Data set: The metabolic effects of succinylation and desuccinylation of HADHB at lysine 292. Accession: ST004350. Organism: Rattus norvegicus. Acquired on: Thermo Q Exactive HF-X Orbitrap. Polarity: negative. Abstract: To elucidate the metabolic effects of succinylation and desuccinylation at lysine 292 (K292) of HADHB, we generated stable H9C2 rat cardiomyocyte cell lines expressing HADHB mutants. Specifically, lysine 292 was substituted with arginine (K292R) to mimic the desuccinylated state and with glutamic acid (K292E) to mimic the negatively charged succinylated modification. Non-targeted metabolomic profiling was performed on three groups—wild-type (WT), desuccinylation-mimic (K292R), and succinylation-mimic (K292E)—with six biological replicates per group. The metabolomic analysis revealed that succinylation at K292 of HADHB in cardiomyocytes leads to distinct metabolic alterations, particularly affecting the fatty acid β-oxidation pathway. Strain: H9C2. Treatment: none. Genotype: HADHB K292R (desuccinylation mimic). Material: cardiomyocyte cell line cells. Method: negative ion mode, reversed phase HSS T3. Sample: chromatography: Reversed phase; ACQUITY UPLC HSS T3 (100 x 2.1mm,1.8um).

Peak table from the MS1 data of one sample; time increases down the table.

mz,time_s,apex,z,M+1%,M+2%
273.1275,167,1.6e6,-,-,-
153.0546,167,4.9e5,-,-,-
252.1004,167,4.3e5,-,-,-
404.0555,168,2.0e6,-,-,-
860.3974,168,1.1e6,1,43,-
196.0102,168,9.3e5,-,-,-
455.0717,168,5.9e5,-,-,-
126.0299,168,4.8e5,-,-,-
136.9166,168,4.6e5,-,-,-
215.9813,168,4.3e5,-,-,-
218.1029,169,2.2e6,-,-,-
184.8854,169,6.3e5,-,-,-
144.0291,169,5.2e5,-,-,-
149.0236,169,5.0e5,-,-,-
157.0499,170,3.7e6,-,-,-
137.0234,170,3.6e6,-,-,-
113.0595,170,1.2e6,-,-,-
638.4213,170,7.5e5,-,-,-
327.9342,170,5.1e5,-,-,-
404.1485,171,3.9e6,1,23,-
243.1707,171,1.3e6,-,-,-
576.9062,171,6.8e5,-,-,-
426.1309,171,5.7e5,-,-,-
831.9564,171,5.7e5,-,-,-
422.1591,171,5.3e5,-,-,-
199.0712,171,4.2e5,-,-,-
188.0382,172,8.6e5,-,-,-
199.0186,172,5.0e5,-,-,-
186.8829,172,4.6e5,-,-,-
621.3089,172,4.2e5,-,-,-
370.5809,172,1.7e6,2,38,-
847.9469,172,1.1e6,2,157,-
657.2806,172,6.2e5,-,-,-
96.9624,172,6.1e5,-,-,-
159.8930,172,4.7e5,-,-,-
152.0014,172,4.1e5,-,-,-
183.0291,173,1.4e6,-,-,-
742.1694,173,1.2e6,1,35,-
150.8856,173,5.5e5,-,-,-
328.0586,173,5.3e5,-,-,-
352.1312,174,1.4e6,-,-,-
342.5659,174,5.7e5,-,-,-
459.2109,175,1.1e6,-,-,-
154.9180,175,4.3e5,-,-,-
88.0393,175,5.9e6,1,6,-
468.2807,175,9.2e5,-,-,-
210.9095,175,5.2e5,-,-,-
307.0786,175,4.7e5,-,-,-
171.0269,176,1.7e6,-,-,-
201.0763,176,6.0e5,-,-,-
755.4218,176,5.1e5,-,-,-
134.0598,176,4.3e5,-,-,-
838.9691,177,1.6e6,2,95,-
179.0551,178,5.1e6,-,-,-
83.0240,178,5.1e6,-,-,-
106.0398,178,3.9e6,-,-,-
109.0395,178,2.4e6,-,-,-
260.0959,178,1.7e6,-,-,-
97.0396,178,6.0e5,-,-,-
92.0242,178,5.6e5,-,-,-
107.0240,178,5.5e5,-,-,-
851.4455,178,5.0e5,-,-,-
159.0650,178,2.8e6,-,-,-
604.3563,178,9.1e5,2,59,-
849.9538,178,6.4e5,-,-,-
109.0285,179,9.0e5,-,-,-
429.2352,180,4.7e5,-,-,-
210.0761,180,4.2e5,-,-,-
188.0741,180,4.2e5,-,-,-
141.0549,181,1.0e6,-,-,-
708.3597,181,8.6e5,-,-,-
309.4575,181,4.6e5,-,-,-
196.0604,181,4.4e5,-,-,-
784.1444,181,4.2e5,-,-,-
252.0877,182,1.6e6,1,22,-
636.7802,182,1.0e6,2,85,-
152.0341,182,9.0e5,-,-,-
82.0286,182,5.7e5,-,-,-
286.5219,182,5.4e5,-,-,-
141.0288,182,5.4e5,-,-,-
289.0718,183,2.1e6,-,-,-
576.9137,183,5.6e5,-,-,-
282.9556,183,5.4e5,-,-,-
570.2774,184,1.4e6,1,29,-
984.3864,184,1.1e6,1,51,-
509.6731,184,6.7e5,-,-,-
136.0394,184,6.6e5,-,-,-
457.0780,184,6.1e5,-,-,-
491.6881,184,2.6e6,2,48,-
225.0073,184,2.5e6,-,-,-
535.0867,184,6.0e5,-,-,-
163.0391,185,1.0e6,-,-,-
278.9938,185,9.6e5,-,-,-
108.0444,185,7.9e5,-,-,-
241.1191,185,7.2e5,-,-,-
226.0070,185,4.7e5,-,-,-
213.1491,185,4.4e5,-,-,-
134.8641,186,1.5e6,-,-,-
612.3379,186,4.5e5,-,-,-
203.0916,187,5.2e5,-,-,-
874.4099,187,7.5e5,-,-,-
408.1761,187,4.8e5,-,-,-
173.0449,188,4.9e5,-,-,-
460.1748,188,4.2e5,-,-,-
329.0465,189,5.4e5,-,-,-
158.0810,190,1.8e6,-,-,-
351.0270,190,7.5e5,-,-,-
711.8433,190,7.3e5,2,74,-
236.0952,190,6.0e5,-,-,-
473.2584,190,5.4e5,-,-,-
760.9244,190,1.0e6,2,65,-
313.0733,190,8.7e5,-,-,-
96.9757,190,8.2e5,-,-,-
289.0276,190,8.0e5,-,-,-
79.9564,190,5.8e5,-,-,-
555.3152,190,4.4e5,-,-,-
215.0917,191,6.3e5,-,-,-
208.9299,192,1.4e6,-,-,-
238.1076,192,1.2e6,-,-,-
277.1545,192,1.1e6,-,-,-
195.8101,192,6.3e5,-,-,-
576.9062,192,5.9e5,-,-,-
182.0814,193,4.3e5,-,-,-
577.2933,193,2.5e6,2,67,-
673.3718,193,1.9e6,2,72,-
333.1111,194,2.1e6,1,19,-
149.0235,194,9.6e5,-,-,-
479.1964,195,3.1e6,1,29,10
213.0746,195,7.5e5,-,-,-
125.0597,195,4.8e5,-,-,-
501.1789,195,4.6e5,-,-,-
118.0398,196,1.5e6,-,-,-
275.1031,196,5.5e5,-,-,-
192.0657,196,5.5e6,1,10,-
438.6666,196,5.5e6,2,39,-
593.2751,196,2.0e6,2,67,-
878.3373,196,9.8e5,1,39,-
192.9575,196,8.2e5,-,-,-
517.2861,196,7.2e5,-,-,-
437.0190,196,4.7e5,-,-,-
231.0806,197,3.0e6,-,-,-
197.0926,197,8.2e5,-,-,-
96.9625,197,6.3e5,-,-,-
261.9611,197,4.9e5,-,-,-
526.7865,198,1.1e6,2,56,-
512.7694,199,9.2e5,-,-,-
243.0324,199,6.5e5,-,-,-
266.0891,199,4.2e5,-,-,-
784.1452,199,7.7e5,-,-,-
528.7582,199,6.9e5,-,-,-
410.5633,200,4.9e6,2,31,-
193.0065,200,1.4e6,-,-,-
618.8473,200,6.4e5,2,66,-
189.0291,200,6.4e5,-,-,-
780.9132,200,6.2e5,-,-,-
85.0649,200,5.5e5,-,-,-
337.0389,200,5.0e5,-,-,-
525.2778,200,5.0e5,-,-,-
535.0801,200,4.8e5,-,-,-
185.0273,201,1.7e6,-,-,-
268.1167,201,5.9e5,-,-,-
717.4112,201,4.7e5,-,-,-
391.5702,202,1.3e6,2,36,-
277.0178,202,7.7e5,-,-,-
222.0900,202,6.6e5,-,-,-
213.9632,202,3.6e6,-,-,-
573.1161,202,9.2e5,-,-,-
467.2056,202,8.6e5,-,-,-
379.5874,202,5.2e5,-,-,-
172.0969,203,2.3e6,-,-,-
431.2310,203,8.4e5,-,-,-
731.4134,203,6.1e5,2,75,-
468.1437,203,5.3e5,-,-,-
584.8035,204,4.3e5,-,-,-
196.1339,205,4.3e6,1,9,-
185.0812,205,2.1e6,-,-,-
240.1240,205,1.8e6,-,-,-
436.1223,205,1.6e6,1,20,-
372.0870,205,1.4e6,-,-,-
153.0186,205,7.6e5,-,-,-
561.3128,205,5.9e5,-,-,-
296.0928,205,3.2e6,1,16,-
202.1075,205,1.7e6,-,-,-
379.0846,205,1.2e6,-,-,-
394.0691,205,6.7e5,-,-,-
136.8617,205,6.6e5,-,-,-
435.2234,206,4.2e5,-,-,-
479.1941,207,2.6e6,1,23,-
811.3759,207,9.1e5,-,-,-
321.0944,207,7.3e5,-,-,-
364.1868,208,5.5e5,-,-,-
565.0504,208,4.5e5,-,-,-
141.0289,208,4.3e5,-,-,-
787.4197,208,7.0e5,-,-,-
418.1647,208,5.0e5,-,-,-
149.0598,208,4.5e5,-,-,-
385.1296,209,2.2e6,-,-,-
179.0341,209,1.4e6,-,-,-
564.3014,209,1.1e6,-,-,-
138.0552,209,9.7e5,-,-,-
229.0538,209,8.8e5,-,-,-
180.9889,209,5.0e5,-,-,-
338.0473,209,4.9e5,-,-,-
550.2368,209,4.7e5,-,-,-
439.0759,210,1.4e6,-,-,-
706.3905,210,1.1e6,2,81,-
462.1890,210,9.3e5,-,-,-
863.4668,210,7.2e5,-,-,-
136.0987,210,4.7e5,-,-,-
301.0469,210,4.4e5,-,-,-
635.3414,210,4.1e5,-,-,-
863.9579,211,9.1e5,-,-,-
158.1258,211,5.0e5,-,-,-
230.1371,211,5.2e6,-,-,-
547.7925,211,1.1e6,-,-,-
775.4267,211,1.1e6,2,145,-
493.0401,211,7.9e5,-,-,-
117.0335,211,7.4e5,-,-,-
535.0867,211,4.8e5,-,-,-
273.1247,212,4.3e6,1,14,-
449.0772,212,3.9e6,1,19,-
471.0616,212,2.3e6,1,24,-
137.0708,212,1.3e6,-,-,-
455.0874,212,1.0e6,-,-,-
199.0968,213,3.7e6,1,11,-
329.0949,213,2.8e6,1,20,-
127.0755,213,2.4e6,-,-,-
409.0589,213,1.8e6,-,-,-
76.7771,213,1.2e6,-,-,-
703.2072,213,1.2e6,-,-,-
164.0345,213,9.9e5,-,-,-
431.0406,213,9.6e5,-,-,-
387.0781,213,8.6e5,-,-,-
76.7796,213,7.2e5,-,-,-
638.3174,213,6.7e5,-,-,-
725.1890,213,5.6e5,-,-,-
255.0526,213,5.4e5,-,-,-
100.0393,213,4.2e5,-,-,-
87.0109,213,4.2e5,-,-,-
245.0480,214,9.4e5,-,-,-
602.7969,214,8.8e5,2,66,-
231.1408,214,6.1e5,-,-,-
233.0923,214,5.9e5,-,-,-
427.0705,214,4.8e5,-,-,-
225.0745,214,4.5e5,-,-,-
307.1665,214,1.6e6,-,-,-
179.0700,214,1.0e6,-,-,-
111.0803,214,8.7e5,-,-,-
167.0375,214,7.6e5,-,-,-
477.0577,214,5.7e5,-,-,-
285.1036,214,4.1e5,-,-,-
206.0819,215,1.4e6,-,-,-
391.5703,215,4.6e5,-,-,-
153.1022,215,4.6e5,-,-,-
441.0831,216,4.0e6,1,25,-
145.0860,216,2.8e6,-,-,-
585.7528,216,1.1e6,2,62,-
195.0643,216,8.1e5,-,-,-
236.9308,216,4.5e5,-,-,-
223.0294,216,4.4e5,-,-,-
255.0874,216,4.2e5,-,-,-
154.0913,217,3.9e6,-,-,-
83.0241,217,2.0e6,-,-,-
198.0815,217,1.6e6,-,-,-
270.1166,217,1.2e6,-,-,-
875.4271,217,1.0e6,-,-,-
197.1180,217,1.0e6,-,-,-
106.0400,217,1.0e6,-,-,-
493.2675,217,7.0e5,-,-,-
642.2919,217,5.5e5,-,-,-
565.0504,217,5.2e5,-,-,-
504.2025,217,4.5e5,-,-,-
271.1189,217,4.4e5,-,-,-
165.0545,217,3.0e6,1,13,-
97.0649,217,7.2e5,-,-,-
197.8075,217,5.4e5,-,-,-
266.0892,217,4.2e5,-,-,-
139.0754,218,4.9e5,-,-,-
801.8348,218,4.6e5,-,-,-
565.0432,218,4.6e5,-,-,-
236.0925,219,1.6e6,-,-,-
210.9092,219,5.4e5,-,-,-
744.8465,219,4.6e5,2,79,-
434.1598,220,5.0e6,1,22,7
135.0441,220,4.9e6,1,12,-
120.0446,220,4.1e6,1,9,-
372.1556,220,4.4e5,-,-,-
301.1591,220,4.4e5,-,-,-
562.7578,220,1.7e6,2,44,-
225.0073,220,1.1e6,-,-,-
119.0379,220,6.8e5,-,-,-
163.0755,220,4.3e5,-,-,-
853.9195,221,8.7e5,-,-,-
241.1072,221,7.8e5,-,-,-
793.4072,221,6.7e5,2,71,-
212.8862,221,4.2e5,-,-,-
501.1784,222,6.7e5,-,-,-
136.0156,223,3.5e6,-,-,-
144.0736,223,5.9e5,-,-,-
892.3508,223,1.2e6,-,-,-
119.0491,223,4.4e5,-,-,-
207.0111,224,1.7e6,-,-,-
136.0394,224,9.4e5,-,-,-
207.0664,224,4.4e5,-,-,-
187.0060,225,3.9e6,-,-,-
445.6737,225,2.3e6,2,54,-
627.3299,225,6.8e5,-,-,-
83.0241,226,2.1e6,-,-,-
106.0400,226,1.3e6,-,-,-
476.1683,226,7.6e5,-,-,-
146.9649,226,5.7e5,-,-,-
146.0239,226,8.5e5,-,-,-
243.1239,226,5.4e5,-,-,-
144.9907,226,5.3e5,-,-,-
232.9747,227,3.9e6,-,-,-
202.0902,227,2.2e6,1,19,-
513.1557,227,6.3e5,-,-,-
631.2694,227,5.0e5,-,-,-
195.8101,227,4.6e5,-,-,-
233.1535,228,1.8e6,-,-,-
228.0691,228,1.4e6,-,-,-
438.1348,228,9.5e5,-,-,-
255.0089,228,6.0e5,-,-,-
299.0053,228,5.1e5,-,-,-
181.0499,228,4.9e5,-,-,-
538.1430,229,1.4e6,1,25,-
177.0550,229,9.7e5,-,-,-
204.0661,229,8.7e5,-,-,-
181.0088,229,6.8e5,-,-,-
337.0404,229,5.1e5,-,-,-
89.0298,229,4.4e5,-,-,-
189.0331,229,4.1e5,-,-,-
93.0336,229,2.6e6,-,-,-
538.1488,229,1.3e6,1,27,-
177.0913,229,4.4e5,-,-,-
167.0704,230,7.6e5,-,-,-
500.1134,230,4.5e5,-,-,-
217.0023,231,2.7e6,1,10,-
288.1268,231,1.8e6,-,-,-
211.0966,231,8.8e5,-,-,-
141.0910,231,7.3e5,-,-,-
689.2736,231,6.8e5,-,-,-
424.1539,231,6.4e5,-,-,-
227.0917,231,4.5e5,-,-,-
143.9903,232,4.7e5,-,-,-
500.1194,232,4.6e5,-,-,-
498.2396,232,4.5e5,-,-,-
123.0443,233,1.3e6,-,-,-
193.0863,233,1.0e6,-,-,-
160.8917,233,5.7e5,-,-,-
176.0917,233,5.1e5,-,-,-
200.1281,233,8.0e5,-,-,-
487.0317,233,6.9e5,-,-,-
229.1078,233,6.0e5,-,-,-
215.1285,233,5.0e5,-,-,-
154.0135,233,4.5e5,-,-,-
131.0705,234,3.9e6,1,8,-
145.0861,234,2.6e6,-,-,-
210.9291,234,7.2e5,-,-,-
96.9758,234,6.8e5,-,-,-
338.0475,234,4.5e5,-,-,-
371.0600,235,4.0e6,1,21,-
155.0009,235,2.0e6,-,-,-
239.0910,235,1.1e6,-,-,-
261.1346,235,5.3e5,-,-,-
156.0288,235,4.7e5,-,-,-
253.1065,235,4.4e5,-,-,-
183.0652,235,6.6e5,-,-,-
213.1125,235,5.6e5,-,-,-
343.0873,236,2.7e6,1,22,41
405.0877,236,2.1e6,1,17,-
309.1052,236,1.7e6,-,-,-
389.1155,236,1.4e6,-,-,-
83.0241,236,1.3e6,-,-,-
201.1129,236,7.9e5,-,-,-
408.1229,236,5.7e5,-,-,-
367.0676,236,5.7e5,-,-,-
217.1072,236,5.5e5,-,-,-
324.0919,236,5.0e5,-,-,-
170.0445,236,4.3e5,-,-,-
365.0698,237,1.5e6,-,-,-
494.1634,237,8.7e5,-,-,-
427.0712,237,8.5e5,-,-,-
530.1252,237,7.6e5,-,-,-
233.0924,237,6.6e5,-,-,-
197.0812,237,6.4e5,-,-,-
134.0240,237,5.9e5,-,-,-
175.0968,237,4.4e5,-,-,-
237.0770,238,9.2e5,-,-,-
667.3164,238,6.8e5,1,69,-
231.1236,238,6.5e5,-,-,-
225.1124,238,6.4e5,-,-,-
357.1543,239,2.3e6,1,20,-
432.1804,239,1.6e6,1,21,-
158.0894,239,1.2e6,-,-,-
266.0872,239,7.2e5,-,-,-
335.1076,239,6.1e5,-,-,-
188.1074,239,5.7e5,-,-,-
426.0829,239,4.3e5,-,-,-
333.1117,239,1.6e6,-,-,-
